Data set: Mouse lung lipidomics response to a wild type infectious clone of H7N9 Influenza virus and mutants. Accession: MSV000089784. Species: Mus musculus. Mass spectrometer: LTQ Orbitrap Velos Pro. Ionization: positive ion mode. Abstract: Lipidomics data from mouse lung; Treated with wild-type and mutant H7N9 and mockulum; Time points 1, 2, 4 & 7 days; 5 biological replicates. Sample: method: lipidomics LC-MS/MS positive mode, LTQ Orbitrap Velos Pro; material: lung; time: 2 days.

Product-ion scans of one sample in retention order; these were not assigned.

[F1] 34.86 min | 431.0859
342.9788 100
341.0124 16
341.9991 15
320.8922 6
318.9120 4
343.8482 3

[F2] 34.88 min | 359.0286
289.0040 100
287.0060 65
288.0077 31
268.9967 14
270.9919 10
269.9921 9
155.8611 7
256.2975 7
151.8186 7

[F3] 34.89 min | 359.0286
341.1765 100
271.0721 86
314.1118 43
342.2967 33
296.1432 26
270.0275 25
299.1109 24
269.0168 23
317.2405 20
211.1191 16
343.0873 15
313.1047 10
285.0533 8
314.9096 8
117.0117 7
123.0001 7
274.0470 7
267.2651 6
246.2036 6
137.0113 6
281.1162 6
129.0277 5

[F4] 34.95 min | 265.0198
247.1586 100
229.0638 15
223.0816 14
209.0578 12
191.0837 9
123.1019 8
219.1227 8
247.9360 7
177.1412 7
137.0636 6
237.0141 6
205.1522 6
179.0549 5
149.0816 5
189.1052 5
135.0334 4
193.1574 4
153.0251 4
221.0982 4
163.1439 4
207.1917 4
109.1301 4

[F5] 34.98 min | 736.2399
672.9834 100
184.0961 94
449.1086 53
433.0969 52
432.1492 36
434.1465 36
431.1023 35
373.1938 35
435.1715 34
448.1624 33
450.2550 33
375.1027 32
185.0076 31
447.1207 31
451.1023 30
374.0497 27
359.0103 22
225.0614 19
357.1670 18
299.0634 15
551.6737 13
358.0608 13

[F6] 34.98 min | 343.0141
326.9674 100
328.0905 37
325.3440 35
326.0587 17
298.1720 11
231.1441 10
297.2333 10
240.2296 8
283.1524 5
324.2773 5
308.2098 4
285.1196 4
255.0265 4
119.0159 3
217.2655 3
197.1700 3
279.1068 3
282.3081 3
329.1259 3
299.1507 2
284.0594 2
303.1976 2

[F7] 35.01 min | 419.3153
275.0938 100
127.0797 68
261.1010 23
293.1364 19
289.1730 19
85.1190 16
141.0402 15
113.0932 12
71.1049 10
148.9914 6
279.1688 5
307.2079 5
99.1044 3

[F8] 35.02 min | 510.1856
461.1574 100
239.0374 13
237.0343 12
238.0200 6
460.2491 4
462.0304 2

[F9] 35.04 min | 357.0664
268.9290 100
266.9426 24
267.9098 14
245.1739 13
339.1791 7
341.0482 6
132.9340 3
115.0950 3
340.4176 3
312.0201 2
287.0598 2

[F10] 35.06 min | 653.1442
636.9713 100
635.4961 49
597.3513 48
447.1653 37
415.0763 36
355.0536 34
341.2853 20
221.0969 20
634.6262 18
468.4301 16
391.2138 15
590.5184 14
342.3442 13
351.2471 13
589.7311 13
281.0159 10
367.3874 10
357.0792 10
544.5454 10
580.7680 9
371.3373 9
595.4910 8

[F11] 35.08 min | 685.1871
359.0286 100
360.0286 99
341.0182 71
342.0178 68
149.0449 57
355.0694 54
356.0713 52
221.0845 47
430.0897 47
225.0432 41
285.0100 26
239.0950 24
222.0846 23
429.0908 23
299.0612 21
286.0096 21
281.0517 17
226.0432 15
401.9847 12
300.0613 11
150.0438 9
240.0956 9

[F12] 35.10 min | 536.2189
299.0618 100
281.0511 79
149.0448 58
415.0364 46
344.9765 22
359.0283 15
167.0553 13
221.0839 13
223.0634 11
341.0178 10
326.9651 8
239.0948 6
147.0660 5
225.0427 4
355.0714 2

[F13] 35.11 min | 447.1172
361.0259 100
343.0157 63
149.0448 37
359.0286 22
360.0300 18
151.0411 14
149.0229 12
342.0197 11
225.0423 9
341.0180 8
167.0553 8
326.9836 7
132.9972 5
217.0137 4
369.1223 4
329.9784 4
106.8518 4
258.0638 4
139.0759 4
173.8367 4
252.0439 4
266.1358 4

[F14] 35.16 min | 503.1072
149.0448 100
299.0617 73
281.0509 59
344.9761 48
415.0363 41
221.0841 23
167.0555 22
359.0286 19
326.9651 16
341.0176 13
147.0652 9
239.0941 8

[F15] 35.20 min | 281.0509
263.1973 100
221.1332 33
139.1321 8
207.1335 8
167.0272 7
195.0654 7
161.1062 7
253.2070 7
266.9295 7
245.2469 6
239.0694 6
262.0756 6
181.0981 5
264.1550 5
247.8441 5
111.1406 5
265.9270 4
255.0070 4
105.1052 3
168.9944 3
270.9159 3
179.1224 3

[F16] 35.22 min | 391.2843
148.9179 100
279.1044 98
113.0755 31
260.9905 24
166.9885 20
373.2686 4

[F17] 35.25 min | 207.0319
207.0323 100
125.0711 84
164.9299 6
192.9795 4
191.0016 2
196.9745 2

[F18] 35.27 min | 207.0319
189.1214 100
192.8805 50
124.9784 35
190.1049 25
204.0385 23
147.0612 23
165.9901 11
178.9995 10
188.1671 10
151.1579 10
160.9216 9
165.0996 8
147.9840 8
193.8993 7
171.1023 6
145.1107 5
135.0862 5
137.0993 5
178.2132 4
187.1641 4
107.1047 4
120.9331 3

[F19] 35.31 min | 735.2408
184.0379 100
672.2308 45
448.2688 34
432.1007 32
434.2030 28
373.1226 26
449.1608 25
433.0973 24
450.1630 22
374.0953 22
671.5178 19
431.1470 19
447.1299 14
375.1491 13
358.1780 11
446.2095 11
185.1143 11
372.1870 10
356.1658 8
656.2468 7
357.1527 7
359.1671 7

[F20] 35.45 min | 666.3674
621.3098 100
509.1843 42
565.2480 12
335.1767 10
279.1145 10
453.1225 9
271.2056 7
433.1537 6
223.0516 4
215.1427 3

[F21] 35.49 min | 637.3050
581.2420 100
525.1790 44
393.0863 18
637.3045 13
337.0233 8
469.1169 6

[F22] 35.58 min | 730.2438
429.1326 100
445.0625 91
371.0306 69
667.0234 46
355.0177 44
296.9993 18
222.9919 17
280.9732 12
519.1061 10
206.9985 8
340.9590 7
314.9648 6
651.1783 6
266.9858 4
445.9734 3
184.0768 3

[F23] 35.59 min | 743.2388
645.5752 100
684.6271 59
683.5616 56
431.2188 48
725.4811 41
184.0389 32
699.7301 27
549.3356 27
433.2975 25
698.6333 21
194.9626 20
405.2523 19
351.2321 19
685.2977 18
551.4550 18
686.6949 16
459.3635 16
523.3512 15
644.6348 15
443.2681 15
547.5052 15
724.4573 14

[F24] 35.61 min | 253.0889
235.1745 100
194.9995 95
210.9533 89
59.0676 45
192.9481 29
217.2059 18
207.2015 14
225.1777 9
236.2897 7
151.0808 6
197.2254 6
175.0893 6
177.1674 6
179.0632 5
140.9502 5
109.0236 5
111.1495 4
153.1163 4
169.0519 4
123.0952 4
120.9699 4
209.1186 3

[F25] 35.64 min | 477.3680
459.4160 100
432.3684 75
460.2664 44
414.2556 15
431.3531 13
403.1862 11
417.2992 10
434.1830 9
419.2272 9
347.3482 8
433.3027 8
341.3384 7
390.2014 6
137.1274 6
447.8852 5
442.3635 5
327.0501 5
336.2457 5
313.2526 5
273.2086 5
311.2166 5
267.1378 5

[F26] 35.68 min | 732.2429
447.1288 100
431.1125 84
184.0803 80
669.2283 56
429.1406 49
371.1484 41
373.0639 35
445.1363 33
446.2329 29
372.0674 26
222.9863 23
430.2058 22
356.0917 17
668.5934 17
355.1223 15
357.1257 14
281.0270 12
299.1434 12
653.2075 11
343.1270 10
315.0053 9
207.0614 9

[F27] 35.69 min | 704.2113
669.1705 100
447.1292 86
373.1534 49
184.0049 43
431.1599 31
429.1497 26
446.1972 25
686.6835 20
519.4866 20
372.2298 16
445.1341 15
371.0496 15
653.4356 12
641.5844 12
521.1541 11
666.9949 11
299.1570 8
668.2459 8
589.5336 8
281.1270 8
356.0976 7
600.1426 7

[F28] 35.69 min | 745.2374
727.6438 100
685.5344 95
647.6288 43
682.0814 38
726.9542 33
184.0393 26
686.4595 20
716.0303 19
651.1838 19
604.5708 17
605.2815 16
417.1176 16
621.7689 15
469.2319 15
405.1200 15
594.5463 14
301.1439 13
549.5031 13
715.4071 13
711.6101 13
355.2475 12
615.3354 12

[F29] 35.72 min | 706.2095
183.9822 100
688.6879 16
671.2020 16
687.7802 11
661.4939 8
521.2663 7
449.1904 6
643.5264 6
625.6457 5
447.2101 5
670.0270 5
184.9926 4
689.6733 4
445.2740 4
646.5164 4
317.1332 4
448.2719 3
431.0753 3
518.3527 3
608.5051 2
515.5612 2
648.9594 2

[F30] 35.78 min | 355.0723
103.0531 100
266.9253 79
175.0430 65
337.2370 43
176.0257 16
103.9935 13
338.2325 13
336.4149 8
255.1317 8
339.0049 5
298.9980 5
284.9574 4
309.2514 3
319.2243 3
295.1658 3
310.2592 3
281.2576 2

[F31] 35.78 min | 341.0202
341.0182 100
324.9870 36
285.0100 2
95.0855 1
109.1016 1
91.0578 1
284.2941 1
209.0786 1

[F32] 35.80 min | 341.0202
324.9550 100
323.1956 83
325.9290 57
281.2206 42
299.2451 40
322.3656 30
324.0422 27
285.1042 25
305.3085 23
267.0072 21
295.2002 20
253.1902 14
137.0179 13
123.0990 12
283.0269 11
296.0583 9
111.1272 8
171.1783 8
208.9427 7
265.1725 7
263.2739 7
179.0031 6

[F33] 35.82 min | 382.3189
103.0754 100
382.3208 11
95.0853 5
118.0429 4
136.1005 4
126.9919 4
151.0171 4
304.7873 3
120.9971 3
205.0042 3
176.0659 3
214.2025 3

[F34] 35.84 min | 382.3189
103.0552 100
175.0093 48
337.1662 23
364.2776 15
365.3227 8
323.2821 3
222.1757 2
338.1169 2
347.2331 2
346.2409 2
336.3193 2

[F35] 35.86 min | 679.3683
661.3598 100
662.6622 58
619.2876 25
605.6433 25
634.4966 23
494.4402 21
616.5836 16
621.3427 14
603.3740 14
373.2426 13
514.9980 13
551.3834 12
563.4890 12
662.0531 12
403.2971 12
619.9307 11
635.3445 11
564.6003 10
633.2871 9
581.9055 9
525.3495 9
575.4522 9

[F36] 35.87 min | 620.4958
348.2568 100
366.2672 98
584.4706 25
602.4803 23
433.1537 19
124.0063 17
334.2408 6
352.2515 6
377.0920 4
109.1013 3
123.1169 3
390.2675 2
95.0858 2
147.1169 2

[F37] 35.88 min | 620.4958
602.5022 100
366.2277 25
565.2584 16
433.2253 9
603.2927 8
348.2197 6
509.2374 5
584.4861 5
377.0563 3

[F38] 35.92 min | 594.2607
489.0420 100
447.0458 37
429.1173 19
399.1430 6
489.7533 6
357.0550 5
576.4417 4
549.5305 4
577.4856 2
487.4370 2

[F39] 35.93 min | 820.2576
184.0733 100
637.4805 17
355.0692 15
337.2739 11
185.0774 9
465.2386 9
120.9656 8
535.2501 5
761.4734 5
329.3533 5
483.2458 5
251.9346 4
134.9775 4
282.9435 4
127.8793 4
352.7327 4
338.3900 4

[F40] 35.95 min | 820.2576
355.0260 100
371.1395 96
635.5981 54
429.1212 39
802.5870 36
237.0202 35
503.1738 26
761.6008 23
757.2297 22
725.1942 19
445.1070 17
483.3318 17
457.2238 15
267.0093 14
634.8974 13
801.4988 11
281.0961 11
733.5331 10
762.8751 9
484.2541 9
311.1491 8
783.8480 6

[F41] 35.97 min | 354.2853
103.0173 100
175.0444 72
337.2054 35
266.9479 22
336.2863 11
309.1528 5

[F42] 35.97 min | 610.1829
355.0696 100
285.0096 30
221.0841 28
299.0617 19
149.0448 16
281.0513 14
239.0947 13
400.9847 12
415.0365 9
418.9951 6
266.9991 5
344.9756 5
225.0427 3
167.0549 3

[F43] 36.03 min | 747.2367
183.9492 100
649.6375 37
729.6594 23
463.1949 17
606.6433 16
728.7771 14
185.0763 14
687.4166 9
604.5602 7
660.4236 7
626.1992 7
611.5465 6
730.5441 6
662.3196 5
714.6593 5
630.8663 5
615.5356 5
496.3477 5
601.5549 4
684.5936 4
711.2833 4
371.1934 4

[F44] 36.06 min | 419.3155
275.0490 100
127.0234 47
261.0460 22
289.1057 21
293.1093 16
85.0535 14
148.9304 11
141.0706 11
113.0407 8
307.1577 3
401.2809 3
99.0534 2
279.1537 2

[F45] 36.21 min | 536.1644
299.0620 100
281.0513 78
149.0450 57
415.0368 47
344.9765 24
359.0287 16
167.0554 12
221.0841 12
341.0182 10
223.0637 10
326.9660 7
239.0950 6
147.0657 5
225.0433 3
355.0712 3
503.1101 2

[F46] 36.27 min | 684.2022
359.0285 100
341.0178 66
149.0448 52
221.0840 44
225.0427 41
285.0096 39
355.0697 32
299.0619 21
239.0945 20
281.0518 15
400.9851 14
418.9950 8
167.0556 8
266.9991 8
324.9858 7
223.0636 7
147.0654 6
265.2712 5
264.2700 5
429.0876 5
209.0122 3
417.0353 3

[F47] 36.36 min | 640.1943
280.9983 100
371.0519 83
594.9413 83
354.9787 77
297.0448 75
535.1199 61
583.2996 33
503.1075 33
298.9926 31
373.0444 29
622.3525 29
577.4377 18
584.3193 17
595.6470 16
621.4974 14
445.0869 13
623.3661 12
576.6256 11
455.4598 10
563.2764 9
593.4427 9
582.4115 9

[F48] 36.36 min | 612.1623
357.0677 100
355.0697 70
356.0703 34
285.0093 34
221.0843 29
149.0448 23
281.0511 22
299.0616 20
287.0057 17
301.0591 16
402.9831 16
417.0357 13
223.0800 12
239.0948 12
283.0493 10
286.0109 9
300.0632 7
222.0850 7
416.0341 6
282.0514 6
420.9892 6
344.9774 5

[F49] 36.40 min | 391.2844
279.0794 100
148.9245 88
113.0444 33
260.9234 23
166.9311 19
373.1753 7

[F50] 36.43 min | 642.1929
624.5546 100
597.1901 37
388.2466 30
283.0288 21
373.0839 21
299.1025 20
357.0150 18
537.0196 18
281.0421 18
297.2154 15
625.4244 12
281.9947 12
596.4832 11
301.0479 11
298.1256 10
623.5035 8
538.0727 8
355.2201 8
372.0897 8
606.2712 7
579.4984 7
543.3594 7

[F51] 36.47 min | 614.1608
596.9822 100
299.0213 25
373.0348 21
356.9996 20
283.0006 13
281.1049 13
296.9860 13
371.1439 10
355.0422 9
372.0280 7
301.0848 6
282.1419 6
356.0961 6
595.4495 6
298.0651 6
375.0955 5
358.1082 4
300.0851 4
359.0507 4
551.5079 3
555.7921 3
579.3553 3

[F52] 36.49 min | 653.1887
637.2015 100
635.5022 89
447.1237 68
597.3933 46
595.2069 42
341.3298 42
636.3521 37
608.4449 36
468.5084 34
634.6309 30
607.4763 23
589.7220 22
579.4728 21
590.6427 20
548.2487 17
342.3902 16
571.2877 15
548.9759 15
437.4192 14
415.0988 13
593.3749 13
265.2632 13

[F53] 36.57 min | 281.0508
263.1573 100
245.2413 21
264.2213 11
235.0670 10
221.0681 10
207.1414 8
195.1451 7
223.1223 7
139.0435 6
179.2273 6
205.2265 5
104.9615 5
151.1133 5
167.1813 4
203.1982 4
239.1724 3
95.0909 3
253.1911 3
182.1008 3
222.1900 3
197.1522 3
141.1430 3

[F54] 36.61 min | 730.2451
445.0735 100
429.0485 76
371.0522 48
355.0500 46
667.1715 37
519.1581 18
280.9935 16
297.1302 15
222.9662 12
589.5513 12
651.0496 8
206.8706 6
341.0151 5
666.5286 5
184.0396 4
712.5747 4
314.8769 4
670.6091 3
463.0317 3
669.8387 3
430.0233 3
632.5203 3

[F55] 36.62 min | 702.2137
445.1259 100
667.1798 88
684.5897 57
371.2324 52
429.1445 47
685.5325 36
355.1294 33
626.3679 29
644.6354 28
683.8407 26
666.5212 25
364.3601 25
507.1181 23
641.8938 17
314.9715 16
621.4590 15
657.6003 13
433.1805 13
520.3431 13
694.0498 13
506.1807 13
463.2608 12

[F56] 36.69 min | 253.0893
235.1380 100
210.9867 87
195.0295 69
207.1607 21
193.1115 20
217.1990 17
197.1070 11
169.1168 11
151.1680 8
235.9769 7
174.9038 6
137.1587 5
225.1830 5
141.0690 5
179.0628 5
177.0431 4
135.1096 4
113.1083 4
95.0054 3
133.0294 2
181.0393 2
139.0892 2

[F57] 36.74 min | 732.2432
184.0004 100
447.0938 29
669.1388 19
431.0790 18
373.0454 13
446.0770 12
357.1190 11
355.0356 11
445.1206 10
371.0230 10
430.0794 8
429.0634 7
372.1104 6
714.6326 5
356.1625 5
521.1631 5
281.0232 4
297.0831 4
283.0371 3
652.9241 3
224.9602 3
298.9838 3

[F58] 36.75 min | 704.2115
184.1074 100
686.6782 36
668.9453 30
563.5303 23
185.0812 20
685.6318 20
447.1458 18
641.5652 13
521.1953 11
659.6403 11
373.2068 10
342.7607 10
544.3917 9
600.5121 9
297.0118 9
542.4371 9
615.2913 8
355.0953 8
646.5798 8
695.6441 8
523.4143 8
586.4385 7

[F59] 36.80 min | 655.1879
638.4612 100
637.5405 59
639.2000 45
636.7205 42
550.1629 29
592.4692 27
597.3156 26
599.2975 24
579.3203 23
609.4258 22
610.4396 18
595.4567 18
493.0768 18
543.3638 17
537.4540 17
591.5679 16
195.0536 16
371.2445 15
578.3128 15
557.5328 14
251.1214 13
417.0686 13

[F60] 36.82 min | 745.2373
726.7198 100
183.9804 88
685.3617 79
434.2863 73
727.5245 71
700.4979 51
433.3170 49
710.1519 46
728.4227 46
604.6664 45
686.6044 38
647.5995 37
621.4955 37
355.0834 30
461.2075 27
430.1755 24
489.3004 23
505.3805 23
615.6018 22
463.0284 22
580.1909 22
211.0879 21

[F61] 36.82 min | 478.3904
149.0231 100
100.1125 76
123.0800 54
113.0590 50
339.6504 50
115.0751 46
111.0795 43
134.8754 39

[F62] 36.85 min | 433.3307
98.9842 100
149.0232 30
210.9499 16
208.9528 13
244.9968 10
313.2740 5
239.0000 4
377.0896 4
147.1166 3
212.9478 3

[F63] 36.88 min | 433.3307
293.1469 100
320.8963 97
275.0682 85
127.0646 85
141.0999 85
289.0832 78
307.1776 68
323.0013 62
85.0974 49
377.0800 28
415.2868 27
99.1280 17
345.0288 12
416.2874 11
83.1149 11
210.8943 11
335.1360 10
318.9030 9
388.2643 9
149.0293 9
167.1004 9
321.7751 9
